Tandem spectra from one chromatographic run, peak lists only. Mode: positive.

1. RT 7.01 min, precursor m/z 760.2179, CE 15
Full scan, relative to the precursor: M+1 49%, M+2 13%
peak_list = [(282.051,100),(341.015,92),(281.053,89),(283.049,85),(221.085,64),(281.045,51),(342.018,47),(207.034,39),(356.071,38),(343.011,31),(147.067,28),(266.996,28),(326.967,27),(149.044,26),(343.020,26),(760.219,25),(209.030,25),(148.067,24),(355.066,23),(223.082,22),(328.964,20),(430.086,20)]

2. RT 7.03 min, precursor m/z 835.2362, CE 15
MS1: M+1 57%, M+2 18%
peak_list = [(357.065,100),(355.069,59),(221.084,58),(281.051,57),(356.071,50),(283.046,39),(282.050,37),(266.996,26),(207.031,26),(835.240,22),(342.016,20),(326.967,19),(268.995,17),(223.084,16),(343.020,16),(147.064,16),(149.045,15),(267.999,15),(267.993,14),(505.105,14),(343.008,13),(282.056,13)]

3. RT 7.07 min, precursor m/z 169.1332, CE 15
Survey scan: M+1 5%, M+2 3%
peak_list = [(169.131,100),(157.014,80),(144.079,77),(156.084,73),(169.135,34)]

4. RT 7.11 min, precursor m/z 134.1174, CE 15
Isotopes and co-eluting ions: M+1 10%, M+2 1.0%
peak_list = [(134.118,100)]

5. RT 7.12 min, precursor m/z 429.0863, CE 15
peak_list = [(341.011,100),(311.298,68),(309.275,54),(341.024,45),(372.798,43),(149.041,42),(147.068,37),(311.289,33),(148.111,33),(325.976,30),(134.153,29),(327.162,28),(183.049,27),(152.005,26),(343.018,25),(173.116,24),(260.847,24),(325.334,22),(354.228,22),(197.027,21),(326.957,20),(328.967,20)]

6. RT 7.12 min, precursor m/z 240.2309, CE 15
peak_list = [(240.235,100),(121.075,98),(190.999,98),(150.106,92),(120.087,84),(146.098,84),(190.099,77),(138.095,75),(180.176,69),(209.063,67),(167.117,61),(109.048,56),(139.096,56),(192.978,56),(186.112,54),(111.089,53),(207.030,48),(154.065,46),(140.969,46),(124.083,46),(240.230,44),(110.084,44)]

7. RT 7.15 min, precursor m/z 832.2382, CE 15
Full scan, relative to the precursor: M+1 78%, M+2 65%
peak_list = [(355.069,100),(281.050,70),(221.084,57),(266.998,42),(341.017,29),(356.069,26),(282.051,19),(832.236,18),(357.067,17),(207.030,15),(326.963,14),(147.066,14),(415.035,12),(283.047,10),(267.999,10),(400.985,8),(222.084,8),(342.014,8),(147.062,7),(429.088,6),(207.036,5),(268.999,5)]

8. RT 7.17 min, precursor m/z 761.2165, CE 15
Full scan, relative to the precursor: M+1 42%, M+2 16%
peak_list = [(281.050,100),(283.048,51),(282.047,49),(343.015,40),(341.015,28),(221.086,27),(147.066,24),(431.085,20),(207.030,20),(342.012,19),(222.082,18),(357.072,18),(328.967,17),(505.104,17),(282.057,17),(761.217,17),(223.080,15),(417.031,14),(209.029,14),(266.997,13),(148.068,12),(284.049,11)]

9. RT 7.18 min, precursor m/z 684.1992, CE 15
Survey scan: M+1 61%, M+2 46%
peak_list = [(341.015,100),(355.069,80),(266.999,72),(342.015,71),(341.022,69),(221.082,55),(207.032,53),(429.085,45),(147.066,37),(213.865,36),(281.054,35),(431.085,33),(430.089,30),(222.086,24),(430.082,23),(684.203,22),(343.012,19),(149.045,19),(282.053,18),(221.088,15),(208.036,15),(684.191,14)]

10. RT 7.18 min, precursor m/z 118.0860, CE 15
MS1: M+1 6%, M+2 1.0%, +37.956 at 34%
peak_list = [(118.084,100)]

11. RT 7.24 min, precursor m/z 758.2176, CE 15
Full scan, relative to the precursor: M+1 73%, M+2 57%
peak_list = [(281.051,100),(341.016,47),(221.084,30),(147.066,27),(207.032,25),(282.052,24),(355.068,20),(429.088,16),(342.018,15),(415.036,14),(503.106,12),(283.047,12),(758.216,12),(266.996,11),(356.070,9),(326.961,9),(326.967,8),(416.033,8),(149.045,7),(324.982,6),(343.011,6),(504.100,6)]

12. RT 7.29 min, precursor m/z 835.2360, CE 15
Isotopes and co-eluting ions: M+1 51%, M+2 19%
peak_list = [(356.068,100),(357.068,97),(355.068,94),(283.049,92),(281.048,72),(221.084,65),(282.049,56),(266.998,55),(147.066,44),(343.014,42),(358.066,36),(268.996,33),(341.018,33),(357.061,30),(222.084,29),(207.031,28),(281.055,27),(267.998,27),(342.015,23),(149.063,23),(835.229,17),(223.078,16)]

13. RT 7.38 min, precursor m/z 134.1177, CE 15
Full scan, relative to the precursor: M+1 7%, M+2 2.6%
peak_list = [(134.120,100),(134.115,71)]

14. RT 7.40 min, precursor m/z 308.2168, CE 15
peak_list = [(290.174,100),(112.114,86),(262.183,86),(266.998,85),(250.970,75),(216.127,63),(139.094,41),(150.090,39),(291.174,38),(176.090,35),(136.115,34),(252.963,34),(272.171,34),(247.181,34),(272.160,32),(268.977,31),(200.104,30),(232.132,29),(163.091,28),(149.094,28),(178.962,27),(194.151,27)]

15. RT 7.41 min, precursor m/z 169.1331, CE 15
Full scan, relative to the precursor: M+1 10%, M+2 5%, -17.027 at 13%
peak_list = [(141.070,100),(112.090,92),(151.089,90),(145.065,85),(140.119,82),(111.054,77),(128.063,64),(154.144,64),(153.136,60),(109.078,59),(110.070,59),(119.085,55),(134.100,46),(153.141,43),(153.093,41),(143.069,38),(154.034,38)]

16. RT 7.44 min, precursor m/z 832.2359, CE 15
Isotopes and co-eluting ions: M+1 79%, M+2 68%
peak_list = [(355.068,100),(281.051,52),(221.084,45),(356.070,34),(266.998,26),(341.017,23),(415.036,17),(282.052,16),(832.236,15),(147.065,15),(207.031,14),(357.069,12),(326.965,12),(342.016,9),(283.048,8),(400.983,8),(429.087,7),(357.061,6),(222.086,6),(416.037,6),(282.046,5),(358.066,5)]

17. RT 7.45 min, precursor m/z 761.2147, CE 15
peak_list = [(281.051,100),(283.046,57),(282.051,55),(343.017,49),(221.083,40),(147.066,29),(149.063,23),(207.032,22),(341.019,20),(505.104,20),(284.049,20),(328.958,19),(342.017,18),(355.068,17),(430.090,16),(341.009,16),(326.964,14),(761.214,14),(431.079,13),(222.088,13),(268.004,13),(356.072,12)]

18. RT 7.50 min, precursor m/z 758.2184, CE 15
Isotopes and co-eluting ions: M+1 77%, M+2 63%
peak_list = [(281.051,100),(341.017,49),(147.066,25),(282.052,23),(415.034,23),(221.082,19),(326.966,18),(355.068,17),(207.032,16),(221.087,14),(503.105,14),(429.086,13),(342.020,12),(283.048,12),(758.216,11),(266.995,9),(504.104,8),(267.001,7),(149.045,7),(265.020,7),(343.013,6),(299.060,6)]

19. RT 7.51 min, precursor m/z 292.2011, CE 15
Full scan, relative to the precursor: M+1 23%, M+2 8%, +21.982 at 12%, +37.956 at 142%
peak_list = [(147.044,100),(119.049,51),(204.103,39),(148.046,10),(205.103,7),(120.053,6),(146.164,5),(292.199,5),(107.049,4),(275.176,4)]

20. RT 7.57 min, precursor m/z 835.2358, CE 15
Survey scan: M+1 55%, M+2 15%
peak_list = [(355.069,100),(281.049,86),(357.067,83),(221.084,68),(356.068,59),(283.047,59),(222.086,33),(835.230,30),(266.999,26),(282.055,23),(147.065,21),(343.012,19),(221.079,18),(223.082,16),(417.031,16),(431.087,16),(358.060,15),(344.015,15),(341.015,14),(224.086,13),(268.992,13),(267.998,12)]

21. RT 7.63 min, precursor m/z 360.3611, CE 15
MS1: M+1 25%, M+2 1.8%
peak_list = [(268.299,100),(360.359,63),(269.302,12),(328.210,7),(115.955,6),(268.857,5),(277.712,5),(123.839,4),(212.188,4),(247.065,4),(346.189,4),(119.161,4),(215.080,4),(314.983,4),(341.939,4),(147.866,4),(295.933,4)]

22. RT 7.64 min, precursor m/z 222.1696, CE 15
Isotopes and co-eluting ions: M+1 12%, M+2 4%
peak_list = [(222.168,100),(135.069,34),(147.056,32),(162.092,30),(164.092,30),(207.033,25),(205.132,24),(106.029,23),(119.049,21),(123.053,20),(206.113,19),(101.949,16),(190.090,16),(115.058,16),(177.046,16),(107.121,15),(178.123,15),(151.087,15),(160.042,14),(207.158,14),(148.075,13),(163.058,13)]

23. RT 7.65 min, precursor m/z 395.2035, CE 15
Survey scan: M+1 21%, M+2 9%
peak_list = [(395.209,100),(336.134,90),(368.253,58),(296.298,46),(155.087,43),(296.289,33),(378.178,32),(321.388,30),(189.163,26),(235.096,25),(169.094,24),(294.221,23),(337.203,23),(395.199,23),(240.266,21),(281.122,21),(368.230,20),(280.261,19),(157.098,18),(227.088,18),(284.861,18),(294.927,17)]

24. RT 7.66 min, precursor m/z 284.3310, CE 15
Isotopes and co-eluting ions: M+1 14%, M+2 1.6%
peak_list = [(284.330,100),(158.101,40),(267.119,25),(280.957,16),(215.085,13),(175.027,13),(214.156,12),(214.250,12),(108.939,12),(177.133,12),(185.954,11),(268.129,11),(189.129,9),(213.089,9),(151.053,8),(190.139,8),(192.998,8),(252.971,8),(133.081,7),(179.035,7),(214.148,7),(197.109,6)]

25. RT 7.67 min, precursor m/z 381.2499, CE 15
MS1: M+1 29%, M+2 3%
peak_list = [(381.247,100),(240.232,85),(114.057,75),(234.149,66),(238.141,64),(163.116,58),(199.114,52),(265.145,52),(280.923,49),(144.926,46),(232.102,43),(257.126,43),(342.016,42),(127.090,42),(241.234,39),(233.068,36),(330.160,36),(307.201,34),(342.024,34),(301.186,31),(308.181,31),(202.137,30)]

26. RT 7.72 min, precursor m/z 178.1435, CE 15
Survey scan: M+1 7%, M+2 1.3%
peak_list = [(178.143,100),(101.063,38),(165.141,30),(120.981,26),(169.958,24),(103.956,23),(165.073,21),(167.147,21),(122.978,20),(150.059,17),(150.111,17),(115.027,17),(123.067,15),(133.052,15),(161.832,14),(121.077,14),(124.932,13),(128.059,12),(165.135,11),(166.146,11),(125.900,11),(147.953,11)]

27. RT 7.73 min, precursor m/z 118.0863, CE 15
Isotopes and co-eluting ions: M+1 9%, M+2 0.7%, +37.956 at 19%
peak_list = [(118.086,100)]

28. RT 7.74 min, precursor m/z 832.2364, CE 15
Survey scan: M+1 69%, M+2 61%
peak_list = [(355.068,100),(281.050,59),(221.084,53),(267.000,38),(357.068,33),(356.066,29),(341.018,28),(147.064,21),(356.074,14),(207.030,14),(282.054,10),(283.053,9),(415.034,9),(266.992,8),(342.022,7),(401.981,7),(222.084,7),(832.230,7),(358.062,5),(282.043,5),(343.016,5),(149.043,5)]

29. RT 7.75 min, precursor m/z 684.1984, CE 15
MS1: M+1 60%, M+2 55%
peak_list = [(341.017,100),(355.069,48),(429.085,41),(207.032,39),(147.066,30),(342.015,26),(221.088,25),(266.997,19),(430.090,16),(221.082,15),(281.049,14),(357.065,14),(356.065,14),(431.089,10),(207.024,10),(684.197,9),(222.081,9),(343.017,9),(324.980,8),(205.051,7),(402.975,7),(384.957,7)]

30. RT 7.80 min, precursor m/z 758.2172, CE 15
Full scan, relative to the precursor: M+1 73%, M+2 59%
peak_list = [(281.050,100),(341.016,60),(282.050,41),(221.084,28),(415.035,22),(147.064,21),(326.967,18),(267.000,17),(355.069,16),(207.030,13),(416.033,13),(758.217,12),(342.013,11),(429.091,10),(503.098,10),(225.044,9),(207.035,8),(283.045,8),(222.085,8),(342.019,7),(299.059,7),(355.060,7)]

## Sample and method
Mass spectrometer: Waters SYNAPT G2-S
